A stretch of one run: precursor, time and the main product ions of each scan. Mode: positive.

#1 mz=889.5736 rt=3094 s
mz,intensity
629.7705,100
758.7509,46
871.7668,39
706.8649,39
603.7797,26
704.8684,24
705.7847,24
607.5227,18
756.8550,17
757.8259,15
703.9564,13
581.5197,12
857.9396,8
339.3941,7
854.2271,6
744.8141,6
628.7615,5
872.8984,5
623.5794,4
630.6539,4
231.2843,4
633.8848,4
286.8786,4
268.2991,4
578.8122,4
769.8806,4
625.5621,4
764.1750,4
802.9838,3
647.7899,3
734.3131,3
687.8198,3
832.6837,3

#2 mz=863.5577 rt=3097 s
mz,intensity
845.8384,100
603.8358,42
732.8926,36
521.7465,30
520.7140,13
731.2219,11
732.1903,9
678.8043,8
539.6620,6
747.0781,6
607.7119,5
846.8674,5
693.7926,4
805.9163,4
317.0542,4
705.7997,4
503.5697,4
555.5305,3
611.8015,3
706.7006,3

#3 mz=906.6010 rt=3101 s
mz,intensity
889.8542,100
603.7453,64
429.3165,38
374.6599,36
776.1285,36
581.5970,34
891.5374,29
707.4659,29
766.0077,28
255.3203,27
640.5701,27
887.9331,26
831.2366,25
758.9390,24
848.6097,22
355.2570,22
847.8518,20
349.3654,18
703.8561,18
519.7003,16
669.9558,16
850.8773,16
629.9130,15
787.8553,13
354.4161,11
599.7595,11
820.5746,10
829.6920,10
267.2124,10
346.2287,9
612.8286,9
716.9844,8
835.3075,8
678.7393,8
800.5775,8
452.6674,7

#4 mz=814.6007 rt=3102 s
mz,intensity
629.7671,100
756.8801,19
628.8413,17
184.2333,14
796.8822,11
716.8019,7
630.6816,6
798.0050,5
806.3116,4
196.1921,3
702.9590,3
755.8245,3
628.1076,3
283.7115,3

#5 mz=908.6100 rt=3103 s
mz,intensity
603.6962,100
722.7256,12
890.9658,10
604.6027,5
849.0177,4
648.7983,3
890.1893,3

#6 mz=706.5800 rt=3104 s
mz,intensity
184.0730,100
185.0767,14
186.0773,11

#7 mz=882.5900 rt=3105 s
mz,intensity
865.0115,100
308.3122,45
825.0037,35
823.0808,31
603.8523,29
577.8943,25
771.0049,21
309.2817,21
696.7532,20
864.0312,19
585.8215,17
732.7960,16
728.2075,16
575.7148,16
866.0422,14
712.7922,14
627.8367,14
770.1724,14
707.7899,13
807.1423,12
576.9780,12
587.3875,12
598.9112,11
614.7064,10
824.1608,10
807.9878,9
809.0706,9
583.7036,9
492.8285,9
488.7007,8
630.0152,8
831.8478,8
599.7865,8
561.9703,8
188.1865,7
335.7682,7

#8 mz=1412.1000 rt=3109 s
mz,intensity
706.7651,100
891.8787,33
890.8757,33
707.7683,30
704.7886,23
705.8997,22
889.8490,20
708.7707,19
720.7745,11
703.7942,9
892.8750,7
709.7333,4
721.7539,4

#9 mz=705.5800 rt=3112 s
mz,intensity
184.0729,100
185.0764,29
186.0772,11

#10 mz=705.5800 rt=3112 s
mz,intensity
184.1390,100
185.1172,22
687.7548,17
186.0563,13

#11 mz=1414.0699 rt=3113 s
mz,intensity
707.8066,100
706.8429,95
708.7922,21
721.8485,16
720.8436,14
890.9116,8
889.8781,5
1354.4501,4
722.8225,3

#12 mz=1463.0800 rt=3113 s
mz,intensity
756.8035,100
706.7842,82
757.7957,36
707.7922,29
770.8138,14
720.8242,11
939.8726,6
731.8218,6
889.8571,5
771.8236,5
721.7990,5
1403.4232,4
706.1592,4
732.7899,4
1404.4817,4
730.7656,3

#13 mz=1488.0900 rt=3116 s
mz,intensity
782.8062,100
706.7686,75
757.7865,18
756.8210,18
731.7870,17
730.7430,16
796.8182,15
720.8062,12
965.9147,9
781.9091,7
1429.4241,6
783.8651,5
889.9312,4
758.8622,4
707.7889,4
780.7177,4
771.8297,4
745.8831,3
967.0262,3

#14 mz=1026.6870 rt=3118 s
mz,intensity
540.7571,100
864.8229,50
522.7749,21
702.8739,19
1009.2086,5
541.6565,5
702.2058,5

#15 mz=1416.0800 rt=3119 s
mz,intensity
184.0730,100
185.0766,21
186.0774,10
124.9996,4

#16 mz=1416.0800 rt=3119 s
mz,intensity
708.7944,100
707.8209,90
709.7851,48
706.8267,41
722.8140,15
721.8158,12
891.8835,8
723.8015,7
1356.4221,6
710.8061,6
720.8420,6
890.9131,5
892.8966,5

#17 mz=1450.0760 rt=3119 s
mz,intensity
744.7578,100
706.7200,86
745.7601,37
707.7189,27
758.7904,15
720.7346,12
927.8228,5
759.8711,5
889.7980,5
721.7694,4
1391.3677,3
1392.4966,3

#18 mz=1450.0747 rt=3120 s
mz,intensity
744.7740,100
706.7672,78
720.7087,13
758.9061,13
927.9243,6
1391.4690,5
889.9548,4

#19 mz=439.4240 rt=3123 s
mz,intensity
115.1482,100
185.1567,56
200.2227,33
153.1604,12
140.1747,7
383.4023,6
185.8301,6
98.1181,6
201.2273,3

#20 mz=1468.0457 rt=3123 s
mz,intensity
762.8887,100
761.8574,71
706.8658,70
707.8060,51
760.8568,48
720.7203,20
1422.8947,19
759.8231,15
708.8129,12
757.8452,11
709.8170,8
758.7269,8
1408.3783,7
776.8721,5
775.9042,5
710.8267,5
946.1117,5
845.0078,5
1103.9740,5
889.8556,4
1409.5532,4
722.8856,4
704.1846,4
729.9016,3
891.2863,3
763.9694,3
721.8310,3

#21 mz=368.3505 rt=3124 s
mz,intensity
368.3550,100
100.0755,39
102.0911,13
97.1010,3
95.0854,2
109.1007,2
284.2924,2
111.1167,1

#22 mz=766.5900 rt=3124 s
mz,intensity
184.0728,100
583.4684,45
146.9811,35
561.4850,21
95.0858,7
707.4735,6
510.8892,6
295.7852,6
148.8968,6
577.4642,6
291.0220,5
371.0336,5
424.2584,5
568.4255,5
329.0613,5
639.6372,5
760.9979,5
552.5032,5
104.1054,5

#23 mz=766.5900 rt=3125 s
mz,intensity
708.7911,100
707.6786,91
625.7709,23
581.8273,19
748.7914,14
583.7924,11
579.7800,11
580.8628,7
749.7361,7
747.9088,6
377.4250,5
578.8037,5
709.9254,5
668.9098,4
734.9689,3

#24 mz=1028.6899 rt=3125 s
mz,intensity
541.6998,100
866.9418,99
542.6732,85
540.7487,65
866.0393,39
704.8350,33
703.7095,23
864.7023,18
523.6592,17
1010.9760,17
524.7035,16
522.7966,9
702.6680,6
543.3622,6
916.0238,5
505.7308,3

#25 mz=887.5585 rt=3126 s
mz,intensity
184.0727,100
341.3056,35
283.0185,18
287.2329,17
198.2030,12
565.2414,11
216.7755,11
102.9565,11
124.0698,11
185.1320,10

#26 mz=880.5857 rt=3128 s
mz,intensity
309.3665,100
862.9281,73
611.9065,47
601.7957,41
860.5548,30
865.6527,24
577.8408,21
846.1171,17
390.4410,17
732.2919,16
453.6819,15
750.3687,14
320.2226,14
538.7760,13
741.0715,13
746.1300,12
648.9497,12
518.7576,12
603.8523,11
851.3141,11
280.0090,11
749.6818,11
434.7996,10
758.0636,10
306.2397,10
665.6143,9
819.8069,9
321.3469,9
539.9275,9
580.9043,9
575.7676,9
546.7064,9
739.6548,9
768.1957,9
864.7517,8
831.9805,8

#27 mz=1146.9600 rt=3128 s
mz,intensity
1129.4266,100
1089.3242,91
923.9271,73
906.9237,70
886.7822,58
706.9197,58
707.6831,47
1123.0074,45
824.1921,43
1012.9459,40
685.2893,32
1075.3383,32
448.6579,28
440.5222,28
1074.1974,27
919.1143,26
1045.5754,25
987.4596,25
672.7860,25
744.1454,23
1071.0618,23
895.9814,23
533.5406,22
763.9781,22
1130.3739,21
326.6915,21
571.3450,20
252.9337,19
924.6028,19
521.1105,18
544.4830,17
1090.6837,17
1109.0570,17
233.2706,16
601.9260,16
535.8047,16

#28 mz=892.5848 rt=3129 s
mz,intensity
875.0986,100
599.7860,66
601.7574,43
709.8436,43
276.2854,35
876.0609,35
861.0231,31
834.3834,30
795.0121,30
780.8289,30
603.8422,26
309.3860,25
290.2311,25
761.8656,23
583.7332,22
849.0471,20
632.7437,20
576.0027,18
706.7168,17
707.8049,16
554.6419,16
647.5529,16
833.0062,15
308.2939,15
294.1694,15
725.3978,14
721.7371,13
874.0533,13
836.7765,13
747.2878,13
628.7516,13
752.5613,12
846.9854,12
713.8418,12
780.0317,11
630.6636,11

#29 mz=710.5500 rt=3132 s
mz,intensity
184.0728,100
186.0771,47
185.0764,47
187.0806,11

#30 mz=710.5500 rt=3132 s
mz,intensity
184.1196,100
185.1033,49
186.0879,41
187.0580,9

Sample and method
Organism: Homo sapiens
Acquired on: LTQ Orbitrap Velos
Time: 0 h
Method: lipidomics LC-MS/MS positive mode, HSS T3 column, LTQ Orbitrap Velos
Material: primary human airway epithelial cells
Treatment: mock infection
Dataset: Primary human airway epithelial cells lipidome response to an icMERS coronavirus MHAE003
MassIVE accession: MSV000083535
